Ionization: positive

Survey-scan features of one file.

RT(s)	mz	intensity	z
27	186.967	1.9e2	-
32	186.969	1.7e2	-
38	186.967	1.8e2	-
43	432.852	1.5e2	-
43	400.902	1.7e2	-
44	128.020	2.4e2	-
44	151.035	2.2e2	-
44	200.972	2.2e2	-
44	416.878	2.0e2	-
44	426.897	1.4e2	-
44	544.833	1.4e2	-
44	556.853	3.0e2	1
44	225.986	2.7e2	-
44	414.878	2.5e2	-
44	398.901	2.4e2	-
44	686.809	1.7e2	1
44	528.858	1.5e2	1
44	329.896	1.5e2	-
45	458.847	1.6e3	1
45	198.930	1.5e3	-
45	474.826	1.1e3	1
45	344.869	9.3e2	1
45	588.807	8.1e2	1
45	442.872	7.4e2	1
45	328.892	7.4e2	1
45	572.830	7.1e2	1
45	223.985	7.1e2	-
45	200.938	4.7e2	-
45	199.941	4.6e2	-
45	111.010	4.4e2	-
45	184.960	3.4e2	1
45	702.786	3.0e2	1
45	239.965	2.9e2	1
45	718.765	2.7e2	1
45	590.814	2.6e2	1
45	312.917	2.5e2	1
45	462.846	1.5e2	-
45	658.815	1.5e2	-
45	218.909	1.4e2	-
45	214.908	1.6e3	-
45	109.998	1.0e3	-
45	125.981	8.7e2	-
45	182.958	8.2e2	-
45	112.007	4.6e2	-
45	604.787	3.7e2	-
45	183.963	3.0e2	-
45	224.989	2.7e2	-
45	216.949	2.5e2	-
46	146.164	3.1e2	-
47	450.819	4.4e2	-
47	466.798	2.4e2	-
47	518.802	2.1e2	-
47	366.857	1.8e2	-
48	322.861	6.1e2	-
48	338.840	5.2e2	-
48	321.867	3.2e2	-
48	236.903	2.6e2	-
48	618.740	2.0e2	-
48	206.882	1.4e3	-
48	122.922	1.0e3	-
49	141.914	2.5e2	-
50	139.913	1.4e3	-
50	644.667	5.8e2	-
50	442.764	4.9e2	-
50	543.716	4.8e2	-
50	606.702	4.5e2	-
50	505.751	4.0e2	-
50	707.655	3.4e2	-
50	745.619	3.2e2	-
50	646.665	2.9e2	-
50	808.609	2.5e2	-
50	590.726	2.3e2	-
50	691.679	2.2e2	-
50	343.813	2.2e2	-
50	545.714	2.2e2	-
50	747.618	2.2e2	-
50	608.704	1.9e2	-
50	792.636	1.8e2	-
50	848.578	1.7e2	-
50	709.648	1.7e2	-
50	507.750	1.6e2	-
50	592.731	1.5e2	-
50	693.680	1.4e2	-
50	147.075	3.4e2	-
50	404.800	3.1e2	-
51	104.100	8.7e2	-
51	120.065	1.4e2	-
51	148.059	3.5e2	-
53	455.110	5.6e2	-
55	381.064	2.8e3	-
55	383.074	4.5e2	-
55	482.026	2.1e2	-
55	543.125	4.1e2	-
55	499.949	2.5e2	-
55	614.918	1.3e2	-
56	513.960	1.2e3	1
56	263.012	2.7e2	-
57	308.085	8.1e2	1
57	177.040	1.5e2	-
58	118.086	1.5e2	-
59	396.048	1.1e3	1
59	476.004	7.5e2	1
59	196.043	7.0e2	1
59	358.094	6.8e2	1
59	818.110	2.7e2	1
59	585.106	2.3e2	1
59	802.134	1.7e2	-
59	951.006	1.7e2	-
59	803.154	1.6e2	-
59	116.069	3.1e2	1
59	968.974	1.7e2	-
59	460.022	1.4e2	1
59	482.100	1.4e2	1
60	462.005	1.4e2	-
62	230.987	1.9e2	-
70	231.973	1.9e2	1
70	322.968	1.7e2	-
71	324.966	3.6e2	-
71	322.964	1.6e2	-
71	326.965	1.6e2	1
75	177.038	2.7e2	-
76	141.958	2.0e2	-
78	118.084	2.7e2	1
79	348.065	2.4e2	-
79	479.957	1.3e2	1
83	143.958	2.2e2	-
85	150.056	1.4e2	-
85	184.984	1.5e2	-
86	310.087	2.5e2	-
87	308.077	2.2e3	-
87	309.090	4.7e2	-
87	179.047	2.3e2	1
89	482.102	1.7e2	1
90	289.976	2.0e2	-
90	437.968	1.8e2	-
90	438.975	1.6e2	-
91	440.977	3.6e2	1
91	393.980	1.7e2	-
91	129.017	1.5e2	-
93	361.950	1.5e2	1
94	685.998	2.0e2	1
95	491.970	2.7e2	1
96	358.094	3.1e2	1
96	411.007	2.1e2	1
96	493.969	5.7e2	1
97	196.044	4.4e2	1
97	146.062	1.4e2	-
100	326.963	1.4e2	-
101	254.987	3.5e2	-
101	213.962	3.0e2	-
101	256.969	3.0e2	-
101	228.965	2.2e2	1
101	211.963	1.5e2	-
101	215.956	1.5e2	1
107	332.130	3.3e2	1
111	182.079	1.6e2	-
111	215.978	1.9e2	-
115	132.099	4.0e2	1
116	268.099	1.6e2	-
128	243.931	3.9e2	-
128	245.929	3.1e2	-
129	374.902	1.6e2	-
129	241.933	1.6e2	-
129	112.013	4.4e2	-
129	382.930	3.7e2	1
129	401.922	2.3e2	-
129	144.006	2.3e2	-
129	239.462	2.2e2	-
129	124.981	2.1e2	-
129	286.929	1.5e2	-
130	141.994	1.2e3	-
130	338.923	9.5e2	1
130	381.922	6.0e2	-
130	384.931	5.8e2	-
130	142.296	3.0e2	-
130	386.926	2.8e2	1
130	143.008	2.7e2	-
130	240.461	1.9e2	-
130	142.350	1.9e2	-
130	163.991	1.6e2	-
130	372.903	1.8e2	-
130	377.928	1.6e2	-
130	292.938	1.5e2	-
130	145.955	1.5e2	-
130	336.924	1.5e2	-
136	141.958	1.4e2	1
137	146.061	1.6e2	1
138	143.959	1.9e2	1
141	226.067	3.9e2	1
149	166.081	6.3e2	1
150	120.079	3.6e2	1
150	241.051	2.5e2	-
154	158.960	1.7e2	-
155	141.958	1.4e2	-
155	384.111	3.3e2	1
158	220.115	1.9e2	-
162	206.043	1.4e2	-
167	536.017	1.8e2	-
167	192.140	1.7e2	1
168	319.124	1.6e2	1
